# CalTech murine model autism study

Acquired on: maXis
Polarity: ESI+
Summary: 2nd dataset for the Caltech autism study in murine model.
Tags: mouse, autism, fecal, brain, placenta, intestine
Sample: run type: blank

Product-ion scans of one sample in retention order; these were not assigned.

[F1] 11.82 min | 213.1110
(213.1139,100%); (195.1396,6%); (168.0758,5%); (147.0135,5%)

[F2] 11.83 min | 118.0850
(118.0861,100%); (76.9327,8%)

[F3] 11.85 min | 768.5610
(766.5576,14%); (765.7987,3%); (765.5052,3%); (725.4861,3%); (709.5027,5%); (708.4717,4%); (707.4933,6%); (630.5394,6%); (629.5480,11%); (628.5332,13%); (627.5328,19%); (627.4730,3%); (626.5133,4%); (625.5150,6%); (605.5511,4%); (577.5232,5%); (563.5328,3%); (430.5300,3%); (341.3047,4%); (197.0126,3%); (195.0015,13%); (184.0726,100%); (180.9832,3%); (176.9901,3%); (164.0089,3%); (146.9825,4%); (138.1067,3%); (86.0954,3%)

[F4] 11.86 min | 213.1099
(167.0639,97%); (137.1305,76%); (133.9674,76%); (130.9530,90%); (130.0807,100%); (115.9668,86%)

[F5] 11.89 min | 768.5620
(766.5495,24%); (726.5178,6%); (710.5203,5%); (709.5087,11%); (631.5589,5%); (630.5533,6%); (629.5488,33%); (628.5458,21%); (627.5380,39%); (627.4521,5%); (627.4170,5%); (625.5148,7%); (624.0480,4%); (454.2186,4%); (409.9951,4%); (341.3084,10%); (330.2820,4%); (310.3177,5%); (265.0532,4%); (195.0020,15%); (184.0735,100%); (166.1299,4%); (164.0142,14%); (133.9796,6%); (124.9995,8%); (119.0837,7%); (95.0831,4%); (87.1000,4%)

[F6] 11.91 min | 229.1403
(229.1381,100%); (211.1226,6%); (207.0297,9%); (206.0974,9%); (189.1212,7%); (187.1229,8%); (184.8856,24%); (161.8245,5%); (148.0928,8%); (145.9503,7%); (142.9843,6%); (117.9849,6%); (108.0436,8%)

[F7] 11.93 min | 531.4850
(531.4876,100%); (529.4698,3%); (529.3574,10%); (529.3000,2%); (528.4834,2%); (510.8081,3%); (473.7308,3%); (465.2664,2%); (462.6747,3%); (460.9958,3%); (455.3398,3%); (446.6920,4%); (412.9941,3%); (406.7886,2%); (397.7845,3%); (395.8571,3%); (343.8230,2%); (341.8299,3%); (297.0135,4%); (295.8008,3%); (282.2795,3%); (273.8521,3%); (268.0701,5%); (263.1260,5%); (224.0629,3%); (190.9031,3%); (131.1144,4%); (126.8628,3%)

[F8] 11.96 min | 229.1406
(229.1380,100%); (206.9966,2%); (184.8882,9%); (173.1028,4%); (170.0462,3%); (165.9549,3%); (162.9933,3%); (159.9678,3%); (147.9387,3%); (129.9711,3%); (119.9743,7%); (87.9778,3%)

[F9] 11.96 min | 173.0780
(173.0806,100%); (130.0601,11%)

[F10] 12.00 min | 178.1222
(178.1200,100%); (159.0908,9%); (137.1057,12%); (134.0928,8%); (133.0761,10%); (123.0893,15%); (120.0576,12%); (119.0476,20%); (119.0308,9%); (118.0601,10%); (96.0543,10%)

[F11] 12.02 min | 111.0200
(111.0197,34%); (109.0193,50%); (106.0153,52%); (100.0144,12%); (97.0090,100%); (88.0054,46%)

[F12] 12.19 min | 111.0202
(106.0179,24%); (100.0134,26%); (99.0127,28%); (97.0097,100%); (88.0044,72%); (78.9992,18%)

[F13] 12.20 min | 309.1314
(309.1282,100%); (307.1510,5%); (307.1222,22%); (267.1026,11%); (265.2671,8%); (264.8264,9%); (229.1659,11%); (206.0982,11%); (125.0679,10%)

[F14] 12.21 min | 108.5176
(107.0148,100%); (80.9396,71%)

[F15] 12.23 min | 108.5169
(108.5174,100%); (98.9576,55%)

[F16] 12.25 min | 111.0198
(109.0197,50%); (106.0142,69%); (100.0116,30%); (98.0056,27%); (97.0095,100%); (89.0021,20%); (88.0027,24%)

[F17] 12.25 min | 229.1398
(229.1367,100%); (211.1272,5%); (201.0913,10%); (187.9875,12%); (186.9801,14%); (184.8873,8%); (182.0068,8%); (175.1212,8%); (163.9639,8%); (162.9943,9%); (149.0706,14%); (145.9549,10%); (107.0570,8%); (104.0426,5%)

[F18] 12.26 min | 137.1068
(137.1054,100%); (94.9440,13%)

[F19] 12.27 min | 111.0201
(111.0191,13%); (109.0174,28%); (107.0151,58%); (106.0156,52%); (100.9473,20%); (98.0039,38%); (97.0089,100%); (89.0007,28%); (88.0033,93%); (79.0000,50%)

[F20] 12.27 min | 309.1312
(309.1302,100%); (307.1892,7%); (307.0886,6%); (289.2109,7%); (275.0923,16%); (274.0870,6%); (272.0787,7%); (271.1550,7%); (267.0580,9%); (214.8804,4%); (214.0728,7%); (177.0900,7%); (168.0389,7%); (156.1019,11%); (153.0534,8%); (90.9770,8%)

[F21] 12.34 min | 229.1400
(229.1404,100%); (213.1539,4%); (202.0938,7%); (187.1223,7%); (186.9837,9%); (185.0795,6%); (181.9848,8%); (169.0689,4%); (164.9472,6%); (163.9690,6%); (149.0726,5%); (145.9548,10%); (119.9761,7%); (102.0941,7%); (96.0814,4%)

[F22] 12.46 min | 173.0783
(173.0774,100%); (131.0616,6%); (130.0636,34%)

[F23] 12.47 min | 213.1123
(213.1113,100%); (195.1308,15%); (189.0112,6%); (171.0921,10%); (170.1882,5%); (141.9715,8%); (130.0864,17%)

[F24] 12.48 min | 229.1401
(229.1417,100%); (211.1284,3%); (206.9848,2%); (189.1237,2%); (186.9786,4%); (185.1120,3%); (184.8863,8%); (182.9783,3%); (181.9726,5%); (174.1277,3%); (173.0669,3%); (163.9658,5%); (159.9682,3%); (149.0726,3%); (146.0980,3%); (145.9541,6%); (143.9899,2%); (141.9810,5%); (121.9743,4%); (119.9681,4%); (90.0553,3%)

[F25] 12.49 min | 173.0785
(173.0787,100%); (155.0663,4%); (133.9297,12%); (131.0641,3%); (130.0598,24%)

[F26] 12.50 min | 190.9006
(162.9026,66%); (161.0716,100%); (160.0853,83%); (152.9920,62%); (151.1213,66%); (148.0886,52%); (123.9670,83%); (122.9738,59%); (108.9039,66%)

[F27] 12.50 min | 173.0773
(173.0780,100%); (156.0692,2%); (132.0264,4%); (130.0586,19%); (114.0475,6%)

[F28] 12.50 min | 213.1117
(213.1091,100%); (195.1237,4%); (179.1012,10%); (172.0814,4%); (156.9414,8%); (126.0111,4%)

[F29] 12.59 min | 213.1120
(213.1115,100%); (208.9387,5%); (190.9979,6%); (182.0994,7%); (172.0695,5%); (170.1307,8%); (130.0893,8%); (111.0365,7%); (90.9759,8%)

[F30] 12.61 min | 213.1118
(213.1108,100%); (194.8788,9%); (186.0623,9%)

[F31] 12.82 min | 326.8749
(325.2520,10%); (284.9139,10%); (279.9036,29%); (279.8806,12%); (269.9559,11%); (264.8833,10%); (263.8965,22%); (262.8842,13%); (261.8953,68%); (256.8905,12%); (255.0779,12%); (251.9083,12%); (251.1061,12%); (243.8765,21%); (239.8690,19%); (238.8721,21%); (235.8956,43%); (233.9016,19%); (229.8947,13%); (218.8996,12%); (215.8928,13%); (192.8729,17%); (189.9907,15%); (186.2186,16%); (173.0199,10%); (158.9618,50%); (90.9761,100%); (80.9478,10%)

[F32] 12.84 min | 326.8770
(325.2667,12%); (302.9061,11%); (301.8784,14%); (292.0732,11%); (286.3052,11%); (284.9752,13%); (284.9081,25%); (282.2829,10%); (282.0847,10%); (281.9084,16%); (279.9019,43%); (279.7202,15%); (271.9565,18%); (263.8888,11%); (261.8942,61%); (256.9554,17%); (246.8780,12%); (243.8788,41%); (240.8735,11%); (235.8879,17%); (217.1702,15%); (210.8842,14%); (206.9168,11%); (192.8697,12%); (158.9623,100%); (116.9071,16%); (115.9624,16%); (90.9756,91%)

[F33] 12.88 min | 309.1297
(309.1303,100%); (274.0951,7%); (266.9377,7%); (264.9715,8%); (261.8937,6%); (250.1611,6%); (232.0618,3%); (226.9435,3%); (219.8624,6%); (187.1009,6%); (186.9849,5%); (184.8854,4%); (117.9627,5%); (116.9692,11%); (107.9694,3%); (106.0377,6%); (90.9752,14%); (80.9497,11%)

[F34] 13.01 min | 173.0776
(173.0758,100%); (131.0683,4%); (130.0640,13%); (114.0538,2%); (112.0750,3%); (90.9765,5%)

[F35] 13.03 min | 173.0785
(173.0795,100%); (157.0713,8%); (151.9440,7%); (148.1100,5%); (133.0727,8%); (131.0779,12%); (130.0603,18%); (86.0965,10%)

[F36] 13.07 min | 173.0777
(173.0768,100%); (130.0604,17%); (117.9926,4%); (101.0748,7%)

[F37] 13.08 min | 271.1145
(271.1157,100%); (267.2116,7%); (253.1375,6%); (230.1342,9%); (229.1033,17%); (208.8997,8%); (196.0709,5%); (195.1329,9%); (184.8881,11%); (158.0972,8%); (157.0607,6%); (149.0930,13%); (137.0463,13%); (136.0913,13%); (135.0047,12%); (124.0834,10%); (106.0790,10%)

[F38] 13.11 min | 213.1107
(213.1103,100%); (195.1538,7%); (172.0714,5%); (145.0751,6%)

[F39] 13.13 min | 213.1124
(213.1128,100%); (198.0993,4%); (181.0853,5%); (173.0981,4%); (130.0865,18%); (119.0625,5%)

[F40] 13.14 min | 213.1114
(213.1118,100%); (195.1330,4%); (174.0988,6%); (172.0715,8%); (167.1163,4%); (130.0839,6%)

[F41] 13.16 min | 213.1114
(213.1119,100%); (198.0860,6%); (195.1134,6%); (188.9273,9%); (130.0845,13%); (80.9464,3%)

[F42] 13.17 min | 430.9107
(429.3371,12%); (429.3003,11%); (429.1688,10%); (428.3128,10%); (389.7552,9%); (388.9849,7%); (384.9060,10%); (364.0476,13%); (362.9682,12%); (362.9319,19%); (358.1912,8%); (348.8994,7%); (346.9861,10%); (341.0275,10%); (301.9789,8%); (261.0712,25%); (239.0572,16%); (234.9947,18%); (230.9787,17%); (228.9327,11%); (226.9489,100%); (215.1219,8%); (184.8835,20%); (173.9084,10%); (162.9835,19%); (158.9609,25%); (115.9646,13%); (90.9780,14%)

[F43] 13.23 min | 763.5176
(763.5184,9%); (761.5924,15%); (760.5853,30%); (185.0732,8%); (184.0725,90%); (102.0730,9%); (101.0704,100%); (86.0959,5%)

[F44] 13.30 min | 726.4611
(687.4436,10%); (686.4385,47%); (685.4352,100%)

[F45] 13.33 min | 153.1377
(153.1367,100%); (135.0561,9%); (125.1088,9%); (111.0548,4%); (109.0730,5%); (97.0750,4%)

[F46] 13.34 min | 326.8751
(325.2257,7%); (308.9516,6%); (302.9212,7%); (284.9071,12%); (279.9007,17%); (263.8687,9%); (262.9492,9%); (262.8997,12%); (261.8936,45%); (259.1917,6%); (259.0720,7%); (258.0020,9%); (256.8854,7%); (251.9090,7%); (245.8573,6%); (243.8869,12%); (238.8796,6%); (230.8662,15%); (224.8542,8%); (222.8661,6%); (213.1474,6%); (199.9055,8%); (192.8735,13%); (190.9039,7%); (188.1153,9%); (176.9773,9%); (158.9616,96%); (90.9756,100%)

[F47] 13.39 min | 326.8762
(325.1584,15%); (284.9056,13%); (281.9000,21%); (280.9037,12%); (279.9401,12%); (279.9045,11%); (264.8697,10%); (263.8792,9%); (261.9514,9%); (261.8942,51%); (260.9301,14%); (260.9073,12%); (258.0094,9%); (257.1153,12%); (249.8974,8%); (244.8914,11%); (243.8779,14%); (239.8832,9%); (239.0632,11%); (233.9007,12%); (230.8878,8%); (222.0558,9%); (213.8770,8%); (184.8854,9%); (158.9630,100%); (115.9640,11%); (106.8997,9%); (90.9765,72%)

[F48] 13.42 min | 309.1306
(309.1293,100%); (307.2144,9%); (307.1297,9%); (288.1088,13%); (252.9090,7%); (251.0968,11%); (239.0448,6%); (219.1293,6%); (209.0949,7%); (209.0423,7%); (207.0906,9%); (196.0575,8%); (193.1355,8%); (174.0141,9%); (153.0518,8%); (140.0533,11%); (126.9707,7%); (122.9811,7%); (106.9527,10%); (90.9776,10%); (82.9434,19%); (80.9452,11%)

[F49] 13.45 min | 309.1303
(309.1293,100%); (307.2837,10%); (307.1844,10%); (268.3060,15%); (267.0873,10%); (242.9964,15%); (225.1087,9%); (196.1188,9%); (184.8831,15%); (163.0227,14%); (158.9579,8%); (83.0843,13%)

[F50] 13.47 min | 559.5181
(559.5162,100%); (554.9047,1%); (515.8636,1%); (495.2526,1%); (489.2187,1%); (488.8653,1%); (425.1399,1%); (421.2579,2%); (420.8738,2%); (420.7411,1%); (406.7752,2%); (366.0085,1%); (352.8954,1%); (326.8959,1%); (321.0663,1%); (296.9747,1%); (288.9384,1%); (284.8141,1%); (226.9477,1%); (218.9128,1%); (212.0797,2%); (205.0378,1%); (184.8889,1%); (172.9565,1%); (158.9660,4%); (110.0743,1%); (90.9765,3%); (80.9471,3%)

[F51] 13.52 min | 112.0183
(110.0112,29%); (109.0202,100%); (106.0198,38%); (103.9085,34%); (100.0118,68%); (98.0086,59%); (97.0106,86%); (89.0088,33%); (83.0591,28%)
